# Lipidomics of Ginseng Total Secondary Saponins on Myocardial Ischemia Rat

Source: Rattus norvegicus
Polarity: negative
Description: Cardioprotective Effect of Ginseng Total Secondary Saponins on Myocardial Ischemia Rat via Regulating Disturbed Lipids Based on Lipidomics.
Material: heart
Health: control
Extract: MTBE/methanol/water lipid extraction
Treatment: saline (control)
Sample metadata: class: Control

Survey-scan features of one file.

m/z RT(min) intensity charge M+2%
850.205 12.08 3.0e3 - -
763.560 12.08 3.0e3 - -
851.384 12.08 2.8e3 3 -
850.920 12.08 2.8e3 3 -
850.283 12.08 2.7e3 2 -
850.842 12.08 2.6e3 - -
850.876 12.08 2.6e3 3 -
851.108 12.08 2.5e3 3 -
850.902 12.08 2.5e3 2 -
850.973 12.08 2.3e3 3 -
850.268 12.08 2.3e3 - -
851.129 12.08 2.2e3 3 -
850.042 12.08 2.0e3 3 -
850.222 12.08 1.9e3 - -
796.512 12.10 8.4e3 1 -
850.911 12.10 3.4e3 2 -
909.548 12.10 3.4e3 - -
850.868 12.10 3.0e3 3 -
850.850 12.10 2.8e3 3 -
850.894 12.10 2.7e3 3 -
850.309 12.10 2.6e3 2 -
850.928 12.10 2.5e3 3 -
850.962 12.10 2.4e3 3 -
850.156 12.10 2.2e3 - -
850.195 12.10 1.9e3 - -
850.083 12.10 1.8e3 - -
740.524 12.12 2.3e3 1 -
849.760 12.12 1.4e3 3 -
850.127 12.12 1.2e3 - -
962.535 12.13 1.2e4 1 -
816.531 12.13 1.1e4 1 -
910.522 12.13 9.6e3 - -
843.550 12.13 8.5e3 1 -
827.599 12.13 7.1e3 - -
827.491 12.13 4.4e3 - -
826.826 12.13 3.2e3 - -
813.525 12.13 3.0e3 - -
857.553 12.13 2.6e3 - -
826.277 12.13 2.4e3 - -
826.853 12.13 2.3e3 2 -
827.388 12.13 1.7e3 - -
851.872 12.13 1.4e3 - -
766.539 12.15 1.1e4 - -
838.595 12.15 1.9e3 - -
850.989 12.15 1.8e3 - -
712.492 12.17 1.0e4 1 -
762.465 12.17 5.1e3 - -
841.499 12.17 2.3e3 - -
825.501 12.17 1.6e3 - -
841.534 12.19 5.5e3 - -
894.590 12.19 2.4e3 - -
850.113 12.19 2.3e3 - -
851.374 12.19 2.2e3 - -
853.522 12.19 1.4e3 - -
851.621 12.20 5.0e3 1 -
738.468 12.20 4.8e3 - -
851.585 12.20 4.0e3 1 -
850.348 12.20 3.8e3 - -
851.462 12.20 3.6e3 1 -
851.651 12.20 3.4e3 - -
850.939 12.20 2.4e3 - -
851.022 12.20 2.4e3 - -
851.340 12.20 2.4e3 - -
850.257 12.20 2.2e3 - -
851.689 12.20 2.2e3 - -
852.499 12.20 1.9e3 - -
851.082 12.20 1.9e3 - -
851.229 12.20 1.8e3 - -
851.160 12.20 1.8e3 - -
852.643 12.20 1.7e3 - -
851.287 12.20 1.6e3 - -
838.559 12.22 9.4e3 1 -
687.545 12.22 9.2e3 - -
831.527 12.22 2.7e3 - -
906.616 12.24 1.1e4 1 -
813.490 12.24 4.9e3 1 -
741.496 12.24 4.6e3 - -
874.483 12.24 3.9e3 - -
763.471 12.24 2.9e3 - -
791.489 12.24 1.9e3 - -
944.562 12.26 9.9e3 1 -
879.515 12.26 7.5e3 - -
438.287 12.26 7.4e3 - -
812.523 12.26 4.9e3 - -
867.518 12.26 3.5e3 - -
898.481 12.27 8.9e3 1 -
846.468 12.27 8.4e3 - -
902.592 12.27 7.7e3 1 -
714.477 12.27 7.7e3 - -
763.537 12.27 3.7e3 - -
762.716 12.27 2.4e3 - -
762.251 12.27 2.4e3 - -
797.534 12.31 2.6e3 - -
827.615 12.33 8.3e3 - -
910.521 12.33 6.3e3 - -
826.761 12.33 4.6e3 - -
826.299 12.33 4.4e3 - -
826.778 12.33 4.0e3 - -
826.876 12.33 3.7e3 2 -
827.702 12.33 3.5e3 - -
